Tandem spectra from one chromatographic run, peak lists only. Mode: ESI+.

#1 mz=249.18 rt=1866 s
mzs: [84.9601,118.0777,133.1010,143.0853,150.0673,160.1244,161.0958,162.0991,176.0590,176.1194,179.9903,184.9693,185.0643,189.0907,193.0857,203.1062,231.1010,231.1375]
intensities: [59,215,49,57,129,82,999,106,53,67,52,188,59,48,91,63,83,119]

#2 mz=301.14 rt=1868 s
mzs: [60.0451,173.0956,195.9582,215.1061,218.9099,236.9402,237.9080,239.1423,241.1580,242.1611,243.1737,255.1734,265.1581,269.0437,270.0471,283.0595,283.1686,301.1407]
intensities: [999,36,29,39,34,29,27,25,135,22,553,24,29,638,106,54,56,29]

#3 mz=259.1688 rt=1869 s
mzs: [136.9308,154.9412,171.0800,172.9425,172.9518,173.0481,173.0957,177.9572,190.9623,191.0585,195.9583,195.9677,199.1112,200.1146,219.0535,241.1579,242.1613,259.1685]
intensities: [105,459,43,75,399,43,45,126,40,110,48,101,406,46,107,999,166,65]

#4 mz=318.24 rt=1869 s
mzs: [70.0657,116.0706,157.0492,175.1114,175.1478,199.1113,203.1426,215.1060,231.1375,239.1425,241.1579,259.1687,271.2048,283.1684,283.2048,301.1793,301.2153,302.2187]
intensities: [65,219,32,48,27,79,51,42,48,29,999,79,116,38,53,180,517,99]

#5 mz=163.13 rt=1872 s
mzs: [57.0706,69.0341,73.0289,82.0142,83.0859,85.0288,89.0601,100.0246,105.0337,106.0370,107.0704,107.0857,118.0349,119.0540,123.0403,139.9818,145.0170,145.0645]
intensities: [92,19,23,659,39,20,230,999,483,34,37,21,66,31,107,23,21,48]

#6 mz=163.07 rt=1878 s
mzs: [57.0706,73.0289,82.0142,83.0859,84.9601,89.0601,91.0545,100.0246,105.0336,106.0370,107.0704,107.0857,118.0349,119.0540,123.0402,134.0678,145.0169,145.0645]
intensities: [89,22,674,49,56,257,23,999,490,25,42,27,63,37,116,23,25,51]

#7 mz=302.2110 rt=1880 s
mzs: [60.0451,61.0484,173.0959,193.0170,211.0274,215.1061,219.8975,221.0118,237.9078,241.1583,243.1739,244.1773,267.1744,269.0435,270.0473,283.1690,285.1844,302.2108]
intensities: [999,18,31,23,54,18,11,52,12,16,454,77,10,12,52,13,15,739]

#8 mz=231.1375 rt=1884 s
mzs: [109.1013,115.0389,129.0180,131.0853,133.0492,135.1165,143.0851,145.0168,157.0493,157.1007,163.0274,171.1165,175.0750,185.1320,186.1353,191.0222,213.1268,231.1372]
intensities: [21,26,26,27,40,34,28,24,63,20,31,47,27,999,131,30,70,350]

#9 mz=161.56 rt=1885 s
mzs: [56.9655,84.9601,91.0545,102.9704,105.0336,105.0700,117.0698,119.0540,119.0854,125.9861,127.0408,133.0645,134.0678,136.0460,143.0852]
intensities: [25,108,15,32,28,16,23,15,30,26,15,999,93,19,32]

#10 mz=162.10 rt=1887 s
mzs: [56.9655,57.0706,83.0859,84.9601,89.0600,91.0545,102.9704,105.0336,107.0704,119.0540,119.0855,125.9861,133.0645,134.0678,136.0460,143.0851,145.0644,162.0989]
intensities: [37,59,32,199,143,29,50,337,28,31,28,43,999,241,36,23,37,425]

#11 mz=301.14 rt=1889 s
mzs: [60.0451,161.0955,173.0956,197.0957,215.1060,218.9102,223.1111,236.9403,241.1220,241.1582,243.1737,255.1736,265.1580,269.0436,270.0471,283.0593,283.1685,301.1405]
intensities: [999,35,27,28,30,28,37,24,24,87,469,24,96,709,129,54,102,47]

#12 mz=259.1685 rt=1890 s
mzs: [136.9308,154.9413,172.9426,172.9519,173.0482,177.9572,189.0906,190.9623,191.0586,195.9583,195.9678,198.0798,199.1113,207.0850,219.0536,241.1581,242.1614,259.1686]
intensities: [254,999,160,909,85,329,470,107,200,108,233,98,219,88,220,566,91,264]

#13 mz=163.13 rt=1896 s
mzs: [57.0706,82.0142,83.0859,89.0600,91.0546,100.0245,105.0336,106.0370,107.0704,107.0856,117.0699,118.0349,119.0540,123.0402,133.0646,134.0678,139.9817,145.0644]
intensities: [85,653,43,227,19,999,459,24,40,20,23,72,30,122,55,255,20,44]

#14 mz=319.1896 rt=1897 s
mzs: [116.0706,157.0491,161.0956,187.0749,189.0904,190.0937,203.1061,231.1374,237.0425,241.1579,249.1114,250.1145,255.0530,259.1685,260.1718,283.1685,301.1789,301.2152]
intensities: [39,15,25,18,825,80,34,26,33,77,131,15,74,999,160,42,34,23]

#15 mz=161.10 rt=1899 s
mzs: [84.9601,91.0546,119.0855,133.0646,134.0679,136.0460,143.0853]
intensities: [24,13,32,999,72,11,23]

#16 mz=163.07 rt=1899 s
mzs: [57.0706,82.0143,83.0860,84.9602,89.0601,91.0546,100.0246,105.0337,106.0370,107.0704,117.0700,118.0350,119.0542,123.0403,133.0647,134.0680,135.0711,145.0646]
intensities: [100,621,46,64,254,28,999,518,35,50,28,62,40,93,162,731,36,61]

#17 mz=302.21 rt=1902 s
mzs: [60.0451,95.0857,161.0957,211.0272,215.1061,221.0114,239.0757,241.1214,241.1581,243.1374,243.1737,257.0867,265.1576,270.0469,283.1685,284.1722,285.1843,302.2105]
intensities: [999,55,139,145,143,127,183,55,103,441,411,59,78,279,123,80,89,654]

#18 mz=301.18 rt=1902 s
mzs: [60.0450,81.0703,161.0956,189.0905,197.0956,199.1113,215.1060,223.1113,241.1216,241.1578,243.1736,265.1578,269.0435,270.0469,283.0592,283.1683,284.1717,301.1787]
intensities: [455,38,107,45,37,53,121,72,76,151,200,159,999,180,87,236,56,142]

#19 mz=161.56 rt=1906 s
mzs: [56.9655,84.9601,91.0546,119.0855,133.0646,134.0679,136.0461,143.0853]
intensities: [13,28,12,30,999,87,12,23]

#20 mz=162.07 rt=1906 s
mzs: [56.9655,84.9601,89.0601,91.0545,105.0336,119.0855,127.0408,133.0645,134.0678,136.0460,143.0852,145.0645]
intensities: [23,46,17,16,42,25,16,999,142,29,27,11]

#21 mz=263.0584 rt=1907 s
mzs: [56.9655,84.9602,102.9705,109.1014,161.0958,180.0690,189.0744,193.0172,198.0797,199.0830,207.0850,211.0273,221.0117,225.0428,227.1432,241.0821,245.0479,263.0582]
intensities: [61,238,70,41,228,109,250,48,999,72,771,134,55,50,41,46,53,84]

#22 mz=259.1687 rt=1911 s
mzs: [136.9307,154.9412,161.0956,172.9424,172.9517,173.0481,177.9571,189.0905,190.0938,191.0584,195.9581,195.9677,198.0796,199.1111,207.0848,219.0534,241.1579,259.1685]
intensities: [198,754,255,126,660,95,220,999,116,188,95,176,433,126,344,210,328,475]

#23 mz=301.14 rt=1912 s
mzs: [60.0453,161.0957,189.0908,197.0956,199.1112,215.1062,223.1111,227.1063,241.1216,241.1580,243.1738,265.1580,269.0437,270.0470,283.0593,283.1684,284.1718,301.1404]
intensities: [126,146,68,69,74,304,120,53,160,139,64,211,999,158,74,369,72,86]

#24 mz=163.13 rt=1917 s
mzs: [57.0706,82.0142,83.0859,89.0600,91.0545,100.0245,105.0336,106.0369,107.0703,117.0697,118.0348,119.0540,121.0646,123.0401,133.0645,134.0678,135.0718,145.0644]
intensities: [86,651,48,223,22,999,476,29,44,24,69,29,23,107,97,424,46,50]

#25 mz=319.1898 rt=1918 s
mzs: [116.0705,161.0956,187.0748,189.0904,190.0937,195.0282,203.1060,215.1060,231.1373,237.0424,241.1217,241.1579,249.1113,255.0530,259.1684,260.1717,283.1683,301.1787]
intensities: [20,22,19,805,82,66,37,34,17,29,15,41,129,68,999,153,60,39]

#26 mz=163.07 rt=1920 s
mzs: [57.0706,82.0143,83.0860,84.9601,89.0601,100.0246,105.0337,106.0370,107.0704,107.0857,117.0700,118.0349,119.0540,123.0403,133.0646,134.0679,135.0718,145.0645]
intensities: [96,680,46,46,262,999,555,34,50,28,29,72,32,115,175,787,51,51]

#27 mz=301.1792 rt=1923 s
mzs: [81.0704,161.0957,189.0907,197.0957,199.1112,215.1062,216.1094,223.1112,227.1062,241.1217,241.1580,265.1580,269.0437,270.0471,283.0594,283.1685,284.1719,301.1790]
intensities: [58,123,78,65,94,374,60,98,56,182,175,190,999,143,83,398,71,274]

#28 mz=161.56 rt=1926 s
mzs: [56.9655,84.9601,91.0545,119.0854,133.0645,134.0678,136.0459,143.0852]
intensities: [11,45,10,29,999,80,13,25]

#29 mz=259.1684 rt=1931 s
mzs: [136.9308,154.9413,161.0957,172.9426,172.9519,173.0481,177.9573,189.0905,190.0939,190.9624,191.0585,195.9583,195.9679,198.0796,199.1112,219.0535,241.1580,259.1686]
intensities: [247,976,92,148,892,93,297,999,108,91,253,119,245,78,125,255,307,436]

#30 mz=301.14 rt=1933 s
mzs: [81.0703,199.1112,203.1063,215.1062,216.1094,219.0282,223.1113,227.1059,241.1216,241.1579,255.1737,265.1579,269.0437,270.0470,283.0593,283.1685,284.1717,301.1414]
intensities: [46,65,54,454,66,52,56,85,229,144,48,77,999,170,74,443,77,51]

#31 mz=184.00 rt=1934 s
mzs: [60.9584,69.0341,83.0497,84.9602,95.0859,98.9845,101.9501,102.9705,107.0857,109.1014,113.9638,119.9605,120.9809,121.1012,125.9862,127.0154,143.9966,167.1065]
intensities: [44,128,40,999,44,152,47,283,47,57,115,58,63,45,393,58,119,42]

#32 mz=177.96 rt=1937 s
mzs: [59.0498,91.0546,105.0336,115.0115,119.0855,121.0284,121.0647,128.9506,131.0853,133.0645,135.0800,149.0230,150.0263,159.0801,159.1164,161.0957]
intensities: [110,16,21,20,60,16,34,19,13,37,11,999,121,18,12,145]

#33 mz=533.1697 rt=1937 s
mzs: [107.0492,154.1221,201.0653,214.9167,277.0965,278.1039,333.0856,345.0855,346.0887,439.1285,440.1319,533.1692]
intensities: [11,10,78,22,67,24,63,999,173,117,22,83]

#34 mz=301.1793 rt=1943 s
mzs: [173.0596,199.1116,201.0909,203.1062,215.1064,216.1095,218.9101,219.0285,227.1061,241.1219,241.1582,265.1584,269.0440,270.0473,283.0598,283.1688,284.1721,301.1790]
intensities: [46,79,50,50,394,55,64,72,58,218,165,60,999,150,73,411,84,194]

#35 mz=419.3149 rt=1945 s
mzs: [57.0706,71.0861,85.1016,86.0969,108.0445,118.0862,136.0615,148.8656,149.0230,150.0263,184.0729,214.9171,285.1841,290.1274,291.7824]
intensities: [187,337,181,10,122,30,31,11,999,67,20,12,25,21,12]

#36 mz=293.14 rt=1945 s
mzs: [101.0598,105.0700,115.0389,129.0179,133.0493,149.0230,151.0749,157.0491,159.1163,161.1320,173.1320,187.1111,205.1218,211.0636,229.0741,233.1167,247.1323,293.1372]
intensities: [82,101,150,129,38,32,31,999,63,64,36,32,100,61,120,61,58,159]

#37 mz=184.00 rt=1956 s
mzs: [60.9582,69.0340,81.0702,83.0494,84.9600,95.0857,98.9843,101.9499,102.9703,105.0335,109.1011,113.9635,119.9602,120.9806,125.9859,127.0151,137.9705,143.9963]
intensities: [42,137,42,40,999,56,145,56,268,38,39,138,71,59,417,50,39,119]

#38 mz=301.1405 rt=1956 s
mzs: [95.0857,109.0285,199.1114,215.1061,218.9100,219.0281,227.1060,237.9075,241.1217,241.1578,265.1583,269.0436,270.0469,283.0592,283.1684,284.0624,284.1719,301.1405]
intensities: [28,28,29,79,40,65,23,24,51,122,25,999,147,154,142,23,26,40]

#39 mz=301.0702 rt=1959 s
mzs: [81.0703,109.0284,199.1113,213.1268,215.1062,218.9100,219.0282,236.9399,237.9076,241.1218,241.1580,265.1579,269.0437,270.0471,283.0593,283.1685,284.1723,301.0700]
intensities: [27,30,29,26,80,40,62,28,29,56,136,31,999,135,127,142,26,77]

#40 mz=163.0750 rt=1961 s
mzs: [57.0706,82.0142,83.0859,84.9601,89.0601,100.0246,105.0336,106.0370,107.0704,107.0857,117.0698,118.0349,119.0541,123.0402,134.0679,145.0170,145.0645,163.0750]
intensities: [92,674,38,43,218,999,481,25,40,20,24,72,33,118,21,23,49,287]

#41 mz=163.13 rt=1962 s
mzs: [57.0706,69.0340,73.0289,82.0142,83.0860,89.0601,100.0246,105.0336,106.0370,107.0704,107.0856,117.0698,118.0349,119.0540,123.0402,139.9817,145.0168,145.0644]
intensities: [81,18,18,645,35,223,999,436,27,37,19,19,67,39,98,19,18,37]

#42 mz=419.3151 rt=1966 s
mzs: [57.0706,71.0861,72.0895,85.1016,91.0545,108.0446,118.0862,136.0616,149.0231,150.0263,167.0336,232.9278,239.0583,257.0691,258.0722,267.1738,275.0795,285.1851]
intensities: [182,349,13,179,13,130,24,29,999,82,13,13,66,145,13,13,26,12]

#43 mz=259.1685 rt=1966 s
mzs: [136.9308,154.9413,172.9426,172.9518,173.0481,177.9480,177.9572,189.0906,190.9529,190.9623,191.0586,195.9583,195.9677,199.1113,219.0535,241.1581,242.1615,259.1687]
intensities: [273,999,132,862,90,55,324,84,35,95,244,88,224,250,250,653,120,123]

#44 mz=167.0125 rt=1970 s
mzs: [56.9655,84.0118,84.9601,93.9844,102.0222,102.9705,107.0857,111.0207,120.9808,125.9862,143.9966,149.0231]
intensities: [11,11,999,10,16,270,13,18,57,123,30,15]

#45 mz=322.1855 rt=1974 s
mzs: [69.0705,95.0858,149.0229,157.0494,195.0688,213.0797,216.9505,221.0479,239.0587,240.0621,241.1579,257.0692,258.0726,259.0757,275.0797,276.0831,280.0852,303.0754]
intensities: [13,15,28,87,16,44,35,28,489,151,24,999,285,26,152,54,39,15]

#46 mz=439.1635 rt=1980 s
mzs: [91.0545,95.0857,100.0758,162.0213,193.0489,209.0439,213.0788,239.0583,240.0617,241.1573,257.0688,258.0724,268.9959,275.0794,276.0833,280.0849,380.3154,439.1634]
intensities: [11,11,11,49,32,85,18,436,38,19,999,81,20,145,12,32,48,25]

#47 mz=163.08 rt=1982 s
mzs: [57.0706,69.0341,82.0142,83.0859,84.9601,89.0600,100.0245,105.0336,106.0369,107.0703,107.0856,118.0348,119.0540,121.0647,122.0713,123.0402,145.0170,145.0644]
intensities: [96,21,678,45,56,251,999,511,32,44,23,77,43,40,22,118,23,44]

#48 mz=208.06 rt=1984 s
mzs: [84.9600,102.9704,120.9807,125.9860,126.9894,143.9964,145.0090]
intensities: [999,294,65,485,13,124,13]

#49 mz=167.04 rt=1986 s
mzs: [56.9655,84.0118,84.9601,93.9844,102.0221,102.9705,107.0857,111.0206,120.9808,121.1011,125.9861,143.9965,149.0231,149.0958]
intensities: [14,11,999,14,19,305,14,21,73,11,130,31,15,11]

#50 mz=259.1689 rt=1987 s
mzs: [136.9308,154.9413,171.0801,172.9426,172.9520,173.0481,173.0957,177.9573,189.0907,191.0586,195.9584,195.9679,199.1113,200.1147,219.0536,241.1581,242.1614,259.1687]
intensities: [99,379,47,61,331,37,37,116,92,97,44,89,406,46,96,999,174,101]

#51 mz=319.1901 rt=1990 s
mzs: [116.0706,157.0492,171.0799,189.0906,190.0939,195.0284,199.1113,215.1062,241.1580,242.1614,249.1115,250.1149,257.0691,259.1686,260.1719,283.1685,301.1790,302.1829]
intensities: [62,44,30,567,58,76,107,31,999,165,287,36,57,647,100,65,148,30]

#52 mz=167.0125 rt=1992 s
mzs: [56.9655,84.0117,84.9600,93.9843,102.0220,102.9704,107.0856,111.0206,120.9807,121.1011,125.9861,143.9964,149.0230,149.0957]
intensities: [12,12,999,13,19,300,18,20,67,12,135,33,14,12]

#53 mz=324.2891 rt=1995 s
mzs: [57.0706,81.0703,93.0702,95.0857,109.1014,149.0230,150.0262,151.0752,173.0958,191.1062,239.0582,241.0913,241.1583,243.0514,257.0692,261.0619,271.1685,279.0729]
intensities: [122,77,47,81,41,999,72,41,42,45,42,96,41,124,84,271,42,62]

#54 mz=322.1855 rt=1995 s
mzs: [149.0231,157.0492,173.0957,213.0794,216.9506,221.0483,239.0586,240.0620,241.1580,243.1743,244.1777,257.0691,258.0726,259.0757,261.1856,275.0797,276.0832,280.0852]
intensities: [22,55,23,27,15,32,489,140,18,80,27,999,296,27,17,166,43,33]

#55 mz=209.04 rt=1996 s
mzs: [56.9655,84.9601,85.9634,102.9704,120.9807,125.9861,126.9894,143.9965,145.0090,195.0283,209.0439]
intensities: [13,999,22,257,58,407,31,100,35,10,110]

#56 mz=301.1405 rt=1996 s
mzs: [95.0857,109.1013,199.1109,215.1062,218.9098,239.0582,241.0920,241.1219,241.1579,242.1613,257.0688,265.1576,269.0436,270.0469,283.0593,283.1684,285.2207,301.1406]
intensities: [35,32,34,47,39,32,28,38,196,43,64,40,999,134,96,97,40,67]

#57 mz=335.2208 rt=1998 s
mzs: [95.0858,109.1012,149.0230,155.0851,183.1165,199.1113,239.1788,241.1580,243.1734,257.1529,257.1890,259.1686,275.1998,276.2030,301.1788,317.1736,317.2102,335.2201]
intensities: [17,23,22,34,26,26,38,999,13,39,24,180,108,21,19,70,18,15]

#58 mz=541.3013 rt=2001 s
mzs: [69.0705,72.0814,86.0968,87.1002,120.0807,136.0754,166.0858,185.1645,235.1435,236.1471,241.0917,241.1583,249.1590,257.0690,263.1384,277.1538,279.1693,341.1703]
intensities: [56,106,773,29,40,529,80,118,999,100,69,32,139,33,254,31,134,73]

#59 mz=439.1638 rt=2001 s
mzs: [86.0967,95.0857,116.0164,144.0110,162.0215,194.0439,209.0439,210.0474,213.0790,221.0468,239.0584,240.0618,241.1580,257.0688,258.0725,275.0793,276.0822,280.0851]
intensities: [12,12,20,12,190,16,183,50,19,11,465,53,31,999,91,148,21,26]

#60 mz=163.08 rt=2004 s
mzs: [57.0706,82.0142,83.0859,84.9601,89.0601,100.0246,105.0336,106.0369,107.0704,107.0856,110.0489,118.0349,119.0177,119.0541,121.0647,123.0402,145.0169,145.0644]
intensities: [86,649,40,34,211,999,454,25,34,16,19,63,16,34,20,118,23,35]

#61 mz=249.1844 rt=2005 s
mzs: [84.9601,118.0777,121.0285,133.1010,145.0169,150.0673,160.1243,161.0958,162.0990,176.1192,179.9904,184.9693,185.0482,189.0907,203.1061,231.1010,231.1375,249.1842]
intensities: [57,175,43,56,46,112,86,999,98,64,52,166,131,70,56,72,103,44]

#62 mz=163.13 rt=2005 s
mzs: [57.0706,69.0340,82.0142,83.0860,89.0601,100.0246,101.0964,105.0337,106.0370,107.0704,107.0857,117.0698,118.0349,119.0541,121.0647,123.0403,145.0169,145.0644]
intensities: [86,15,629,33,207,999,17,411,23,40,20,15,72,39,22,117,21,29]

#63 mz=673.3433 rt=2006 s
mzs: [72.0814,120.0808,219.1485,228.1015,230.1171,264.1225,265.1541,297.1591,298.1622,309.1590,325.1536,327.1692,328.1721,337.1537,345.1798,355.1644,363.1898,373.1750]
intensities: [213,183,161,145,172,278,132,999,136,266,439,883,138,220,442,243,104,184]

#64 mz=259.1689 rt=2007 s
mzs: [136.9310,154.9415,171.0802,172.9427,172.9521,173.0959,177.9574,189.0908,191.0587,195.9585,195.9680,199.1115,200.1148,212.1193,219.0538,241.1583,242.1617,259.1689]
intensities: [69,263,41,41,223,42,85,94,65,35,58,399,44,42,69,999,158,74]

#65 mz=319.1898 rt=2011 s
mzs: [116.0706,157.0492,189.0905,190.0938,199.1113,203.1062,215.1061,231.1375,241.1580,242.1614,249.1115,250.1149,259.1686,260.1720,283.1684,301.1790,302.1827,319.1895]
intensities: [49,34,710,67,78,30,23,27,999,152,357,50,698,112,45,158,24,23]

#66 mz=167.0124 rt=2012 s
mzs: [56.9655,84.0118,84.9601,93.9843,102.0221,102.9704,107.0856,111.0206,120.9808,121.1011,124.0869,125.9861,143.9965,149.0230,149.0957]
intensities: [13,14,999,21,25,285,22,19,66,16,12,131,32,14,11]

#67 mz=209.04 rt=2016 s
mzs: [56.9655,84.9601,85.9634,86.9561,102.9704,107.0856,120.9808,125.9861,126.9894,126.9986,143.9965,145.0091,188.0771,195.0284,209.0439]
intensities: [14,999,21,11,278,15,62,429,30,10,104,43,17,13,156]

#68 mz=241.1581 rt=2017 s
mzs: [57.0706,98.9755,116.9858,141.9583,154.9413,163.0511,171.0800,173.0957,179.0717,185.0958,188.0771,189.0853,197.0824,199.1112,200.1145,212.1190,213.1272,241.1579]
intensities: [18,31,22,19,17,36,59,30,75,27,504,50,422,394,54,39,24,999]

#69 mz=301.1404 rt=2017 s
mzs: [109.1013,195.9581,199.1113,215.1062,218.9099,236.9210,236.9405,237.9079,241.1579,242.1609,255.1735,265.1578,269.0436,270.0471,283.0592,283.1684,285.2206,301.1403]
intensities: [25,30,31,39,47,26,31,25,142,27,32,39,999,145,102,110,75,50]

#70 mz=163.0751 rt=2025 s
mzs: [57.0706,82.0142,83.0859,84.9601,89.0601,100.0246,101.0963,105.0336,106.0370,107.0704,107.0856,118.0349,119.0541,121.0648,123.0402,145.0170,145.0645,163.0749]
intensities: [68,647,34,33,189,999,14,403,24,33,20,70,34,15,113,17,35,250]

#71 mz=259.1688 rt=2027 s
mzs: [136.9308,154.9413,172.9427,172.9520,173.0482,173.0958,177.9573,189.0908,190.9624,191.0586,195.9584,195.9679,199.1113,200.1146,219.0536,241.1581,242.1615,259.1687]
intensities: [136,569,84,483,46,45,166,67,53,118,66,126,387,46,123,999,158,120]

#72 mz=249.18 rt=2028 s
mzs: [84.9601,118.0777,125.9862,150.0673,160.1245,161.0957,162.0990,176.1194,184.9693,188.0952,189.0908,196.0930,197.1006,203.1062,206.1060,215.1112,231.1012,231.1375]
intensities: [109,180,59,131,90,999,105,77,195,55,58,57,92,56,185,67,75,99]

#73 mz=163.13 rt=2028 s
mzs: [57.0706,73.0290,82.0142,83.0859,89.0600,100.0245,101.0962,105.0336,106.0369,107.0704,107.0856,110.0490,118.0349,119.0540,123.0402,141.0506,145.0167,145.0645]
intensities: [84,14,637,38,203,999,16,415,25,38,19,15,73,30,112,17,17,40]

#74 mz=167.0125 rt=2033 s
mzs: [56.9655,84.0118,84.9601,93.9844,102.0221,102.9704,107.0856,111.0206,120.9807,121.1011,125.9861,143.9965,149.0230]
intensities: [11,12,999,13,19,209,13,17,44,11,118,28,13]

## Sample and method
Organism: Aspergillus wentii
Acquired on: Q Exactive
Dataset: FAC-MS A terreus
